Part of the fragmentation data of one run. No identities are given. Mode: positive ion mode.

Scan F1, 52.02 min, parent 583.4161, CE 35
1. 209.1501   84
2. 221.1940   180
3. 375.4201   92
4. 377.1816   96
5. 385.4000   103
6. 425.2822   128
7. 477.4524   81
8. 491.3725   999
9. 547.3981   93
10. 565.3246   945

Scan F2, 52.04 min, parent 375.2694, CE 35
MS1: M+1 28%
1. 121.0854   465
2. 145.1886   417
3. 157.1470   380
4. 187.1946   999
5. 223.1479   417
6. 253.1516   580
7. 265.2422   351
8. 283.0765   383
9. 347.3068   365
10. 357.3332   577

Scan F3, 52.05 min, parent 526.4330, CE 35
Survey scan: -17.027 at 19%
1. 327.2224   999
2. 508.9474   381

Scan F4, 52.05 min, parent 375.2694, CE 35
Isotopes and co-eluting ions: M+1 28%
1. 121.0898   392
2. 145.1710   407
3. 187.1532   664
4. 188.1847   469
5. 254.3084   583
6. 266.1855   585
7. 267.2666   354
8. 320.2204   354
9. 348.4148   417
10. 358.3475   999

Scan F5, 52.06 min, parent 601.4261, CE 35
1. 221.1039   247
2. 223.1872   59
3. 393.3909   103
4. 491.3550   149
5. 508.6503   77
6. 509.4943   476
7. 565.3743   125
8. 581.4609   53
9. 582.7642   252
10. 583.4380   999

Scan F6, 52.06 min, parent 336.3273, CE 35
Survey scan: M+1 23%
1. 212.2342   41
2. 224.2841   25
3. 226.1273   57
4. 235.2478   25
5. 238.2277   29
6. 240.3045   60
7. 252.3029   35
8. 266.1405   28
9. 301.2767   389
10. 319.3610   999

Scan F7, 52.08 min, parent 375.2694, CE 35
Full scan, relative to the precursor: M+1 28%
1. 121.1505   424
2. 145.0664   584
3. 157.1192   409
4. 173.1027   370
5. 175.0959   380
6. 187.1021   999
7. 223.1935   466
8. 253.1483   622
9. 347.2941   397
10. 357.3004   600

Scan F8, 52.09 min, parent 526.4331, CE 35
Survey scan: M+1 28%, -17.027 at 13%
1. 327.2178   999
2. 509.0185   404

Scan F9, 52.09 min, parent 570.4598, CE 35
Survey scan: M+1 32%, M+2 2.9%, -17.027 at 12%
1. 177.0191   22
2. 371.1910   999
3. 552.4424   44
4. 553.1089   272

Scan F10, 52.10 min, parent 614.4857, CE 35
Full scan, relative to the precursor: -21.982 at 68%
1. 327.1767   30
2. 371.2999   31
3. 415.2180   999
4. 572.3018   48
5. 596.5444   68
6. 597.2484   234

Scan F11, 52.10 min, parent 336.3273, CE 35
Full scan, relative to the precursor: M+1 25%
1. 198.2343   33
2. 212.2510   35
3. 226.1736   44
4. 238.2646   32
5. 240.2885   53
6. 252.2032   37
7. 254.2085   39
8. 280.3458   41
9. 301.2571   370
10. 319.2428   999

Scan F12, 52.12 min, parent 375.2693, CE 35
1. 121.0976   439
2. 157.1268   375
3. 159.1198   351
4. 187.1513   999
5. 209.2025   304
6. 223.2041   399
7. 253.1740   549
8. 265.2777   378
9. 347.2794   390
10. 357.2896   568

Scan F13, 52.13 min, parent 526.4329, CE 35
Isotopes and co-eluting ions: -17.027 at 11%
1. 327.2012   999
2. 508.4636   67
3. 509.0967   334

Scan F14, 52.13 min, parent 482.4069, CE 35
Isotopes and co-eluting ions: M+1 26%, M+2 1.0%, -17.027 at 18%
1. 283.1899   999
2. 465.0069   957

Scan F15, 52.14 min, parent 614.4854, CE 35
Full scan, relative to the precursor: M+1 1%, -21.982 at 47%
1. 309.2166   22
2. 327.2036   30
3. 371.2385   25
4. 415.2097   999
5. 572.3206   59
6. 596.3807   21
7. 597.1442   269

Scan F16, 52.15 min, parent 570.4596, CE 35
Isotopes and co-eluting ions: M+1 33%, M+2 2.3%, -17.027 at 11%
1. 177.0873   25
2. 283.1519   21
3. 327.2897   20
4. 371.2291   999
5. 553.0364   307

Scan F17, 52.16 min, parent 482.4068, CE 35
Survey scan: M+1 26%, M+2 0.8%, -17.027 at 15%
1. 283.1718   999
2. 284.2911   89
3. 464.4424   133
4. 465.1191   846
5. 466.0645   122

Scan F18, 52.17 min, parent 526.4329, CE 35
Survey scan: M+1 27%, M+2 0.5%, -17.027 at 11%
1. 327.2308   999
2. 509.0213   446

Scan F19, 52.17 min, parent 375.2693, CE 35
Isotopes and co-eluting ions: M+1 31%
1. 121.1581   449
2. 145.0744   475
3. 187.1919   999
4. 209.1220   344
5. 223.2358   519
6. 239.2269   344
7. 253.2601   645
8. 265.2285   381
9. 347.3030   364
10. 357.3324   804

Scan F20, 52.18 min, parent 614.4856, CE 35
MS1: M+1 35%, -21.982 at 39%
1. 309.1812   26
2. 327.0912   31
3. 371.2068   33
4. 397.0913   21
5. 415.1831   999
6. 572.2894   66
7. 597.1011   281

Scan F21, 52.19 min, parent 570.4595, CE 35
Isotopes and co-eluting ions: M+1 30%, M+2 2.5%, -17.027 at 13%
1. 176.9917   21
2. 265.2000   21
3. 327.2391   22
4. 371.2188   999
5. 552.4025   47
6. 553.1105   317

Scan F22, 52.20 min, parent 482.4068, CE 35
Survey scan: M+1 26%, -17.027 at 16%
1. 283.1813   999
2. 284.2199   95
3. 464.4411   141
4. 465.0565   804
5. 466.0418   165

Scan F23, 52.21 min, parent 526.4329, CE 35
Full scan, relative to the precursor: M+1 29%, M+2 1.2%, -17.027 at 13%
1. 327.1876   999
2. 508.9478   452

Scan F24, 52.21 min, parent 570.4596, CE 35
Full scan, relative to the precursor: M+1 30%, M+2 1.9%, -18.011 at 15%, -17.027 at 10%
1. 177.1584   28
2. 327.2672   21
3. 371.1656   999
4. 552.4926   71
5. 553.1540   317

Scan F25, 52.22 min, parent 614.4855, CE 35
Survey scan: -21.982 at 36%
1. 221.1762   23
2. 309.2794   26
3. 327.2313   29
4. 371.3534   31
5. 415.1647   999
6. 572.3698   50
7. 595.6265   33
8. 596.9749   326

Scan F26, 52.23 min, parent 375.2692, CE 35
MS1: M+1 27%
1. 121.0644   415
2. 145.0410   372
3. 157.1929   382
4. 187.2288   579
5. 209.1576   344
6. 235.1859   337
7. 253.1666   595
8. 265.2301   371
9. 347.2607   422
10. 357.1875   999

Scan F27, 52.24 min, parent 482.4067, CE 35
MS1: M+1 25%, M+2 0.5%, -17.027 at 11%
1. 283.2201   999
2. 284.1885   55
3. 464.4410   89
4. 465.1093   914
5. 466.1365   67

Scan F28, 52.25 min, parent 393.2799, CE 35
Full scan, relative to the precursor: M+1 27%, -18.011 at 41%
1. 145.1012   198
2. 157.1492   340
3. 169.1024   192
4. 175.1757   240
5. 235.2228   339
6. 253.1934   583
7. 265.1541   213
8. 301.1711   352
9. 357.2997   221
10. 375.3017   999

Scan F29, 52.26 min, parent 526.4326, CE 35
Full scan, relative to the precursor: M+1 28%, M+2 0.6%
1. 327.1981   999
2. 508.9998   443

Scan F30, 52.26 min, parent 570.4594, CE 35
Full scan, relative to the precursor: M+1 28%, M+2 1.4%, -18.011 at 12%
1. 177.0940   21
2. 283.1667   21
3. 371.2058   999
4. 552.3715   36
5. 553.0851   355

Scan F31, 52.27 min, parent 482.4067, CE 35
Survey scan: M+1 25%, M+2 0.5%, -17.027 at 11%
1. 283.1924   758
2. 284.2006   517
3. 465.3166   273
4. 466.1453   999

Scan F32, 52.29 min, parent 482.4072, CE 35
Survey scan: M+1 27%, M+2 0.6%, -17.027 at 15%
1. 177.1805   26
2. 283.1568   999
3. 284.1468   100
4. 464.4346   97
5. 465.0576   917
6. 466.1953   140

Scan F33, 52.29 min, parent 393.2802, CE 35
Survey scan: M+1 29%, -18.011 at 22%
1. 157.1662   319
2. 161.1711   207
3. 175.1134   262
4. 209.1742   235
5. 225.2180   198
6. 235.1553   339
7. 253.1588   572
8. 301.2442   339
9. 357.3297   211
10. 375.2615   999

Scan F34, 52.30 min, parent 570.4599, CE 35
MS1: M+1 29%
1. 177.0874   23
2. 371.2174   999
3. 553.0091   384

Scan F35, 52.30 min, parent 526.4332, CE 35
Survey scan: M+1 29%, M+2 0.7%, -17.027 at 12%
1. 327.2141   999
2. 508.4498   86
3. 509.1962   421

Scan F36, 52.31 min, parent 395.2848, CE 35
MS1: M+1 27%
1. 157.1643   608
2. 169.1488   365
3. 175.1942   385
4. 235.1654   632
5. 253.1704   851
6. 303.0215   511
7. 357.3400   370
8. 375.3494   999
9. 376.2968   352
10. 377.3658   780

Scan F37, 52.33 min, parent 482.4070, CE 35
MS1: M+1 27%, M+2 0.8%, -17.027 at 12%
1. 283.1698   999
2. 284.2017   80
3. 465.0185   964
4. 466.0401   125

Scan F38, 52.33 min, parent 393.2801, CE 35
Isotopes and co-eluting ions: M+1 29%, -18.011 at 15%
1. 157.1740   430
2. 175.1058   254
3. 197.2060   212
4. 209.1764   264
5. 235.2332   347
6. 253.1707   638
7. 283.2678   212
8. 301.1570   350
9. 357.3335   235
10. 375.2238   999

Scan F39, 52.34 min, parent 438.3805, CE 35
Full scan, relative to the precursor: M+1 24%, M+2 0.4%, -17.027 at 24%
1. 239.2094   405
2. 420.5417   330
3. 421.1927   999

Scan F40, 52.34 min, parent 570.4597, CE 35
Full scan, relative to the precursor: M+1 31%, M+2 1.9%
1. 177.0040   24
2. 283.2480   21
3. 371.2476   999
4. 553.0410   389

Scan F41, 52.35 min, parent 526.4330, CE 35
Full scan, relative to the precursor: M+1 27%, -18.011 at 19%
1. 327.1462   999
2. 508.2501   24
3. 508.9977   498

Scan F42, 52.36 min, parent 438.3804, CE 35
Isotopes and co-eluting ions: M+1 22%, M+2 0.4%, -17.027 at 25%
1. 239.1306   327
2. 420.9695   999
3. 422.0935   93

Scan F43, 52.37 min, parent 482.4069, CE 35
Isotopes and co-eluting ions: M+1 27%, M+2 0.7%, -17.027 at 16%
1. 283.1220   999
2. 464.9515   980

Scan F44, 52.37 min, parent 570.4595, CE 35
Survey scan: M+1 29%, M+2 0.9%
1. 283.2557   22
2. 371.2052   999
3. 552.4835   54
4. 553.0975   323

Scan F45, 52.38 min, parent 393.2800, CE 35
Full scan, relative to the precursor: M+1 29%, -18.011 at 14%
1. 145.1497   247
2. 157.1720   361
3. 169.1400   222
4. 209.2471   299
5. 225.2658   217
6. 235.1346   327
7. 253.1455   640
8. 283.1820   242
9. 301.2353   355
10. 375.4157   999

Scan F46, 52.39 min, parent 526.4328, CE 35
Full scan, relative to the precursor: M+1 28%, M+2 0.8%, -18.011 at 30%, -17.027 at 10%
1. 327.1888   999
2. 508.4266   51
3. 509.0604   484

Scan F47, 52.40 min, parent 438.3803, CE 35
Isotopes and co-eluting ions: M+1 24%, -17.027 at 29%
1. 239.1761   306
2. 420.9712   999
3. 422.0638   32

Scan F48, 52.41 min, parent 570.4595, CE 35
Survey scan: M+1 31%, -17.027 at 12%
1. 177.1136   20
2. 327.2543   21
3. 371.2048   999
4. 552.5541   74
5. 553.2156   320

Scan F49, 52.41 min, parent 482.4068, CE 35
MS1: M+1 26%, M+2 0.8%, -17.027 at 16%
1. 283.1844   928
2. 464.9587   999

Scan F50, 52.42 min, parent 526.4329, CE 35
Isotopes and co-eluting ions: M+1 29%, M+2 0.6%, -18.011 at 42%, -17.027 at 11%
1. 327.2208   999
2. 508.4055   87
3. 509.0958   506

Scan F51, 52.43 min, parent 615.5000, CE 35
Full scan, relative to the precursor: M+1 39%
1. 335.2966   87
2. 337.2859   78
3. 415.2244   64
4. 503.4892   69
5. 505.4374   107
6. 523.5001   280
7. 531.5361   87
8. 541.5295   153
9. 559.4623   79
10. 597.4945   999

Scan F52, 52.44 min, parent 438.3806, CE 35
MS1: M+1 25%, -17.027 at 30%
1. 239.1514   303
2. 420.9681   999
3. 421.9813   25

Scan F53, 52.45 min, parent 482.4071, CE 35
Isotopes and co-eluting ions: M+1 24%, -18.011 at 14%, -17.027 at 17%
1. 283.1928   859
2. 464.9821   999

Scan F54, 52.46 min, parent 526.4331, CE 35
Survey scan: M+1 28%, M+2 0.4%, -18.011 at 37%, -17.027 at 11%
1. 327.1805   999
2. 509.0253   603

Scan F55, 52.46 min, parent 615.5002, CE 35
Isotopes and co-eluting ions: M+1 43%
1. 335.3471   59
2. 337.2891   67
3. 489.3997   57
4. 503.3642   54
5. 505.4395   90
6. 523.4482   247
7. 531.4743   65
8. 541.4604   139
9. 559.4469   57
10. 597.4703   999

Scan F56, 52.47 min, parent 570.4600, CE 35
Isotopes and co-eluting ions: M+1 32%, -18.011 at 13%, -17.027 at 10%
1. 371.1939   999
2. 552.3752   55
3. 553.1024   416

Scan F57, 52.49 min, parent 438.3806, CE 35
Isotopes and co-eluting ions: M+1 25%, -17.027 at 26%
1. 239.1610   351
2. 420.3851   123
3. 420.9979   999
4. 422.0597   68

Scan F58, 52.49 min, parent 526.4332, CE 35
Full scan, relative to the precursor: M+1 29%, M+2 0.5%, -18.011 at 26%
1. 327.1921   999
2. 509.0421   579

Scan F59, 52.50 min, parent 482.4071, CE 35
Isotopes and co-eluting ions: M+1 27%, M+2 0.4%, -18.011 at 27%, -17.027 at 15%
1. 283.1248   943
2. 464.3217   91
3. 464.9932   999

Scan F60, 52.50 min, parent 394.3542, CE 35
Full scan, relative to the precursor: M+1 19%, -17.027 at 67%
1. 195.0797   47
2. 376.3110   108
3. 376.9727   999

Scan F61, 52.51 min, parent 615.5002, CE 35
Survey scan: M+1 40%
1. 337.2831   55
2. 503.3404   72
3. 505.4760   87
4. 517.3401   64
5. 523.4366   213
6. 531.3657   99
7. 541.4128   147
8. 545.4500   63
9. 559.4622   58
10. 597.4158   999

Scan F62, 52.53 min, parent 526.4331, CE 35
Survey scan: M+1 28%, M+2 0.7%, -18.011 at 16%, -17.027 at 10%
1. 327.1680   999
2. 328.1772   121
3. 508.9985   601
4. 510.0809   128

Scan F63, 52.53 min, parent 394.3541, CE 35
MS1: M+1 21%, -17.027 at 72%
1. 195.1039   39
2. 376.8979   999

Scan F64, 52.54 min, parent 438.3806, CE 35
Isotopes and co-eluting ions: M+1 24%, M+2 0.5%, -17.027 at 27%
1. 239.1613   356
2. 420.4397   160
3. 421.0981   999

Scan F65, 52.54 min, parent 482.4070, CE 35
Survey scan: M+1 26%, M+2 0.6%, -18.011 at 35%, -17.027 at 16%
1. 283.1961   837
2. 465.0132   999

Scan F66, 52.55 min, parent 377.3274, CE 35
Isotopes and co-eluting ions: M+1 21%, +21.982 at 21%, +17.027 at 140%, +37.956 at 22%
1. 133.1030   32
2. 195.0522   999

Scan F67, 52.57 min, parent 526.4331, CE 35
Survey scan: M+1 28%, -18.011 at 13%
1. 327.1800   999
2. 328.2407   126
3. 508.4901   105
4. 509.0940   578
5. 510.0980   130

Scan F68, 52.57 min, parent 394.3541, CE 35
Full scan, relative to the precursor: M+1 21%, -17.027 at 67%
1. 195.1950   38
2. 376.9532   999

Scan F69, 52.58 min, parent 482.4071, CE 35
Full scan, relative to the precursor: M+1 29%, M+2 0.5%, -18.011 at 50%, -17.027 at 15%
1. 283.2051   807
2. 464.9963   999

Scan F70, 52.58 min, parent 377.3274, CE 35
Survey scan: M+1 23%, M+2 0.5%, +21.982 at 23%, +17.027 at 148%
1. 133.1168   28
2. 195.0888   999

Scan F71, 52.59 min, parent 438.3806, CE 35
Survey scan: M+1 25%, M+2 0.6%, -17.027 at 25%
1. 239.2499   293
2. 420.9907   999

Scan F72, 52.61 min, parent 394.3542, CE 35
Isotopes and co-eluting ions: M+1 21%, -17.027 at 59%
1. 195.1883   40
2. 376.9155   999

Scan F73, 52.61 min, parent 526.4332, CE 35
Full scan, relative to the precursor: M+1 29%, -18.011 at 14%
1. 327.2274   999
2. 509.0147   626

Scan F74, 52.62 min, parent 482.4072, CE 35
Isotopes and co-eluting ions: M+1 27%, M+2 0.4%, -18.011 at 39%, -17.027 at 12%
1. 283.2482   709
2. 465.0217   999

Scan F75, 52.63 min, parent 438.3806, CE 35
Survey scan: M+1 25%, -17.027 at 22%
1. 239.2216   301
2. 420.9780   999

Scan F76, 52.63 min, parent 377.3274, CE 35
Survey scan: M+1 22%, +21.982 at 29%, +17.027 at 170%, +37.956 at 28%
1. 133.1540   29
2. 195.1102   999

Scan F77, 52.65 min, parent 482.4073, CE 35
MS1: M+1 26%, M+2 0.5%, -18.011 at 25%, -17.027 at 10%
1. 283.1567   619
2. 284.2855   66
3. 465.0690   999
4. 466.1006   152

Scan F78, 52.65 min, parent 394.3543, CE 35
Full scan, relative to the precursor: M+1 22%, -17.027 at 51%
1. 195.1045   48
2. 376.3650   106
3. 377.0221   999

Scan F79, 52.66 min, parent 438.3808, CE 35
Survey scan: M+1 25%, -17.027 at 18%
1. 239.1344   342
2. 420.4797   125
3. 421.0963   999

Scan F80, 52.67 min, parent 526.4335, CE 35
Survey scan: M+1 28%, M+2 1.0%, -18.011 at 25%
1. 327.1409   999
2. 509.0153   636

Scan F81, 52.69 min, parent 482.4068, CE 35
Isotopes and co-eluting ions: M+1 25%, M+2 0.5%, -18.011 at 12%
1. 283.2004   633
2. 284.2085   62
3. 465.0188   999
4. 466.0878   187

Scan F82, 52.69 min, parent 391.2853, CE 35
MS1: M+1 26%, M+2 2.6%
1. 148.9932   999
2. 167.0501   192
3. 259.8041   52
4. 278.9151   361

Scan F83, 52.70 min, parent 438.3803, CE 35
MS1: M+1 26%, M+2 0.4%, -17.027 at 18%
1. 239.1617   299
2. 421.0160   999

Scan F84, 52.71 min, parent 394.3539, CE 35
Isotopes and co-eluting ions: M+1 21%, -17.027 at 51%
1. 195.1485   42
2. 376.9550   999

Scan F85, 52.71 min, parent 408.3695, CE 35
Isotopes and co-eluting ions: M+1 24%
1. 195.1246   999
2. 376.9315   801
3. 390.3516   30

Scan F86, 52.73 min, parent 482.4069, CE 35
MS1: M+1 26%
1. 283.2062   747
2. 284.1694   64
3. 464.5649   222
4. 465.1664   999
5. 466.1861   147

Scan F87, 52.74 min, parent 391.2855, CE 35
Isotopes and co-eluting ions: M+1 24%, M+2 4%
1. 149.0729   999
2. 166.9409   212
3. 278.9165   380

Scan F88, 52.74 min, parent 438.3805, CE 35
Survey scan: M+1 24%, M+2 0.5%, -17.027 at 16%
1. 239.1479   265
2. 421.0099   999

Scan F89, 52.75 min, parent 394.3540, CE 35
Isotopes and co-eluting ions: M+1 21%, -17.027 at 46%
1. 195.1744   40
2. 376.9280   999

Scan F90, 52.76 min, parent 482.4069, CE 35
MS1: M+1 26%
1. 283.1464   367
2. 284.1758   338
3. 465.4002   228
4. 466.0796   999

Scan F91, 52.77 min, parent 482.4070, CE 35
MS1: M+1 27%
1. 283.1920   595
2. 284.2835   57
3. 465.0513   999
4. 466.2044   152

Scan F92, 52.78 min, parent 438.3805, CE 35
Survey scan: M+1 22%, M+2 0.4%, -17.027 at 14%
1. 239.1590   227
2. 421.0075   999

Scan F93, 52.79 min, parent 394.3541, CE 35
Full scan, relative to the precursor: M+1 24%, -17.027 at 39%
1. 195.1010   36
2. 376.3363   188
3. 377.0489   999

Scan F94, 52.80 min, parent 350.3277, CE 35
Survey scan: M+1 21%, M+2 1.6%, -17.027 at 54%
1. 151.1489   225
2. 332.0887   198
3. 332.8559   999

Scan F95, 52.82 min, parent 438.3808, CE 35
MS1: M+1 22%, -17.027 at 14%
1. 239.1788   208
2. 421.0325   999

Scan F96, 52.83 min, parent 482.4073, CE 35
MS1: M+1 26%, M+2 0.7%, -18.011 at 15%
1. 283.2342   673
2. 464.5318   191
3. 465.1463   999

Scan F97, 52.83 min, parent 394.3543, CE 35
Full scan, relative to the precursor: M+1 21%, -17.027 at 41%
1. 195.1778   35
2. 376.9349   999

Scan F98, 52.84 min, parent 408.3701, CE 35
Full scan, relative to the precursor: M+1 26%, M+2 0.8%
1. 133.0635   31
2. 195.1189   999
3. 376.3182   68
4. 377.0381   785

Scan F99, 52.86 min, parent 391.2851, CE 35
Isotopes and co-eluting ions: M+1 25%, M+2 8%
1. 149.0162   999
2. 167.0077   209
3. 278.9382   403

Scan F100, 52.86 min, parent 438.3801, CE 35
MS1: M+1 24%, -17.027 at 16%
1. 239.1540   206
2. 421.0376   999

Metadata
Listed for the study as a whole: Physcomitrium patens, blank sample
Instrument: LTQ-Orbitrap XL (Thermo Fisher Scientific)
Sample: strain: Gransden; tissue: gametophore; organism: Physcomitrium patens
Project: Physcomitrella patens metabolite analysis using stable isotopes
